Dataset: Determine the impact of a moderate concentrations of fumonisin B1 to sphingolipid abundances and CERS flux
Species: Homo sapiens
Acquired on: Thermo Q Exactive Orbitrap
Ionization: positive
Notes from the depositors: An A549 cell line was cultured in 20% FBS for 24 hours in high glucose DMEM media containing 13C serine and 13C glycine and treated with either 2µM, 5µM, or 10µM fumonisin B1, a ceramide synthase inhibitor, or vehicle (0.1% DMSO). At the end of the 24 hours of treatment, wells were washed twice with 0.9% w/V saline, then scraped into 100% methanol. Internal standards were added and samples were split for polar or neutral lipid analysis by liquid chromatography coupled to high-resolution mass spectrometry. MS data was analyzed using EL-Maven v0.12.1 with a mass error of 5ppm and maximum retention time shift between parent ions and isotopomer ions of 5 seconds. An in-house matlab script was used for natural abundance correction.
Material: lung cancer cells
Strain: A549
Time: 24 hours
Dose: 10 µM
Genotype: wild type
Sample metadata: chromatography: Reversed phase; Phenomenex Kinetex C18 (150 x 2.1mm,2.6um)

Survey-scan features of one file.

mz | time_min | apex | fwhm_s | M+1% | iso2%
343.212 | 4.61 | 1.4e5 | 81 | - | -
327.180 | 4.61 | 1.3e5 | 65 | - | -
330.228 | 4.61 | 1.3e5 | 28 | - | -
367.211 | 4.61 | 1.2e5 | 66 | - | -
564.339 | 4.61 | 1.2e5 | 73 | - | -
502.302 | 4.61 | 1.2e5 | 52 | - | -
418.244 | 4.62 | 5.6e5 | 26 | 18 | -
441.210 | 4.62 | 2.7e5 | 16 | - | -
364.233 | 4.62 | 2.6e5 | 56 | - | -
383.147 | 4.62 | 1.9e5 | 14 | - | -
410.239 | 4.62 | 1.8e5 | 18 | - | -
327.217 | 4.62 | 1.6e5 | 38 | - | -
508.312 | 4.62 | 1.6e5 | 55 | - | -
323.186 | 4.62 | 1.4e5 | 37 | - | -
615.405 | 4.65 | 1.2e6 | 5 | 34 | 5
237.185 | 4.65 | 2.5e5 | 12 | 16 | -
255.196 | 4.66 | 4.3e5 | 8 | - | -
228.196 | 4.68 | 3.1e5 | 7 | - | -
330.191 | 4.68 | 1.2e5 | 7 | - | -
282.204 | 4.69 | 1.9e5 | 6 | - | -
446.275 | 4.69 | 1.7e5 | 68 | - | -
257.175 | 4.69 | 1.7e5 | 12 | - | -
271.154 | 4.69 | 1.7e5 | 10 | - | -
309.206 | 4.70 | 1.2e5 | 34 | - | -
434.275 | 4.73 | 2.9e5 | 62 | - | -
378.249 | 4.73 | 2.8e5 | 27 | 16 | -
430.244 | 4.73 | 2.0e5 | 27 | - | -
369.228 | 4.73 | 1.9e5 | 72 | 24 | -
444.260 | 4.73 | 1.3e5 | 60 | - | -
452.250 | 4.74 | 1.2e6 | 9 | 17 | -
341.233 | 4.74 | 4.2e5 | 7 | 18 | -
304.212 | 4.74 | 2.6e5 | 20 | - | -
358.259 | 4.74 | 2.4e5 | 7 | - | -
457.205 | 4.76 | 1.6e5 | 8 | - | -
336.202 | 4.77 | 1.1e6 | 9 | 13 | -
472.291 | 4.77 | 1.4e5 | 54 | 32 | -
329.175 | 4.78 | 7.8e5 | 5 | 19 | -
450.270 | 4.78 | 4.4e5 | 25 | 20 | -
341.157 | 4.78 | 3.0e5 | 10 | 14 | -
315.159 | 4.78 | 2.2e5 | 5 | 20 | -
346.259 | 4.78 | 1.5e5 | 19 | - | -
383.183 | 4.78 | 1.3e5 | 6 | - | -
329.196 | 4.80 | 2.1e5 | 16 | - | -
334.223 | 4.81 | 2.3e5 | 10 | - | -
304.176 | 4.82 | 1.6e5 | 12 | - | -
444.296 | 4.85 | 1.3e5 | 60 | - | -
287.222 | 4.85 | 1.3e5 | 9 | - | -
432.260 | 4.85 | 5.8e5 | 18 | 21 | -
376.260 | 4.89 | 1.4e6 | 5 | 21 | -
279.193 | 4.89 | 3.4e5 | 6 | - | -
398.242 | 4.89 | 2.7e5 | 5 | 22 | -
239.201 | 4.89 | 1.4e5 | 9 | - | -
299.258 | 4.90 | 1.8e5 | 7 | - | -
257.211 | 4.91 | 2.8e5 | 7 | 20 | -
343.248 | 4.92 | 1.9e5 | 8 | - | -
365.231 | 4.92 | 1.5e5 | 7 | - | -
537.362 | 4.92 | 5.9e5 | 10 | 20 | -
460.291 | 4.92 | 2.9e5 | 31 | - | -
546.328 | 4.92 | 1.3e5 | 72 | - | -
308.243 | 4.94 | 4.4e5 | 20 | 16 | -
225.149 | 4.94 | 2.1e5 | 6 | - | -
383.168 | 4.95 | 9.8e5 | 5 | 18 | -
399.142 | 4.95 | 4.4e5 | 5 | 17 | -
559.375 | 4.95 | 1.7e5 | 10 | - | -
323.222 | 4.95 | 1.2e5 | 14 | - | -
529.378 | 4.97 | 1.7e6 | 14 | 15 | -
515.349 | 4.97 | 1.6e6 | 9 | 51 | -
485.352 | 4.97 | 1.6e6 | 14 | - | -
445.278 | 4.97 | 1.1e6 | 15 | 17 | -
427.798 | 4.97 | 1.1e6 | 12 | 28 | -
401.251 | 4.97 | 1.1e6 | 17 | 14 | -
489.304 | 4.97 | 8.8e5 | 14 | 16 | -
516.209 | 4.97 | 8.7e5 | 8 | 20 | 8
357.225 | 4.97 | 7.7e5 | 16 | 13 | -
533.330 | 4.97 | 7.0e5 | 14 | 33 | 13
361.257 | 4.97 | 6.7e5 | 11 | - | -
577.356 | 4.97 | 6.5e5 | 11 | 22 | -
320.207 | 4.97 | 4.8e5 | 6 | 13 | -
621.383 | 4.97 | 4.7e5 | 12 | - | -
360.238 | 4.97 | 4.5e5 | 19 | 16 | -
537.864 | 4.97 | 3.6e5 | 10 | - | -
406.286 | 4.97 | 3.1e5 | 10 | - | -
505.278 | 4.97 | 3.1e5 | 14 | 26 | -
549.304 | 4.97 | 3.0e5 | 14 | - | -
335.243 | 4.97 | 2.8e5 | 17 | - | -
618.433 | 4.97 | 2.7e5 | 12 | - | -
374.757 | 4.97 | 2.7e5 | 9 | - | -
665.409 | 4.97 | 2.7e5 | 12 | - | -
662.460 | 4.97 | 2.6e5 | 12 | - | -
593.330 | 4.97 | 2.6e5 | 13 | - | -
313.199 | 4.97 | 2.6e5 | 18 | - | -
407.761 | 4.97 | 2.4e5 | 12 | - | -
306.291 | 4.97 | 2.3e5 | 5 | - | -
461.251 | 4.97 | 2.2e5 | 16 | 27 | -
291.217 | 4.97 | 2.2e5 | 19 | - | -
386.254 | 4.97 | 2.0e5 | 36 | - | -
396.770 | 4.97 | 2.0e5 | 8 | 40 | -
388.270 | 4.97 | 1.9e5 | 29 | - | -
379.269 | 4.97 | 1.8e5 | 16 | 23 | -
637.356 | 4.97 | 1.7e5 | 12 | - | -
